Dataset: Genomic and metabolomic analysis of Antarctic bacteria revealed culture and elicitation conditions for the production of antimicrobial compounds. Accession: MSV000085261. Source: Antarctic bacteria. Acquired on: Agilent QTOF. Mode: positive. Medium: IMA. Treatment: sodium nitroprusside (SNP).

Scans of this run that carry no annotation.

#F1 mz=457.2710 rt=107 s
[(107.060 : 72.3) (204.079 : 100.0) (205.087 : 83.6) (219.091 : 31.8) (296.129 : 32.9) (310.134 : 26.0) (311.137 : 89.9) (312.144 : 35.9) (324.147 : 65.0) (338.162 : 24.7)]

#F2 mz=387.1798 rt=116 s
[(65.030 : 5.1) (77.030 : 46.2) (79.045 : 42.2) (91.042 : 6.0) (103.041 : 22.1) (105.058 : 100.0) (106.059 : 7.3) (166.048 : 7.3) (167.053 : 4.9) (182.063 : 6.0)]

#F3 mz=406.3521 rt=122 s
[(53.031 : 8.8) (55.048 : 15.7) (57.064 : 56.5) (58.066 : 11.6) (59.060 : 8.5) (68.037 : 5.8) (70.058 : 100.0) (71.060 : 13.4) (102.077 : 9.3) (248.888 : 10.8)]

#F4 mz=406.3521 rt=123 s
[(55.047 : 10.4) (57.063 : 100.0) (58.057 : 27.7) (69.059 : 9.0) (70.057 : 82.0) (72.047 : 7.1) (74.048 : 9.7) (88.065 : 19.0) (89.049 : 8.7) (170.003 : 9.4)]

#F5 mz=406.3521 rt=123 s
[(55.049 : 7.2) (56.042 : 6.3) (57.063 : 59.9) (59.064 : 9.7) (68.044 : 5.7) (70.058 : 100.0) (71.063 : 8.3) (71.078 : 5.8) (88.068 : 13.6) (103.043 : 9.5)]

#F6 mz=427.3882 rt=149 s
[(55.031 : 26.0) (57.047 : 100.0) (58.042 : 7.7) (67.026 : 16.6) (71.056 : 30.8) (79.021 : 6.6) (81.036 : 6.2) (88.039 : 5.3) (95.044 : 8.5) (130.009 : 5.5)]

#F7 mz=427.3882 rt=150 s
[(55.030 : 18.4) (57.046 : 100.0) (58.041 : 25.9) (67.026 : 9.5) (71.017 : 4.8) (71.056 : 14.7) (85.063 : 4.6) (95.043 : 6.6) (117.016 : 4.9) (144.901 : 7.4)]

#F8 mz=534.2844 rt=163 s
[(55.047 : 24.0) (69.025 : 11.7) (79.044 : 12.8) (83.041 : 11.5) (85.018 : 12.3) (93.058 : 28.7) (103.041 : 11.8) (105.057 : 100.0) (106.061 : 22.3) (119.037 : 9.5)]

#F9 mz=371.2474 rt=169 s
[(157.088 : 10.7) (158.093 : 3.2) (159.096 : 2.8) (182.095 : 8.8) (184.111 : 11.9) (198.125 : 2.9) (325.167 : 6.5) (339.184 : 100.0) (340.187 : 26.6) (341.193 : 2.7)]

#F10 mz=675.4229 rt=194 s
[(70.040 : 46.0) (85.025 : 24.5) (101.020 : 21.1) (107.083 : 56.8) (108.091 : 19.5) (119.083 : 100.0) (133.063 : 28.5) (136.083 : 27.1) (156.086 : 23.1) (420.175 : 34.4)]

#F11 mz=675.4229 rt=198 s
[(57.069 : 16.2) (73.031 : 59.8) (77.035 : 29.7) (83.082 : 100.0) (93.066 : 17.6) (105.074 : 46.6) (120.090 : 40.6) (242.149 : 24.8) (297.123 : 39.7) (343.165 : 36.7)]
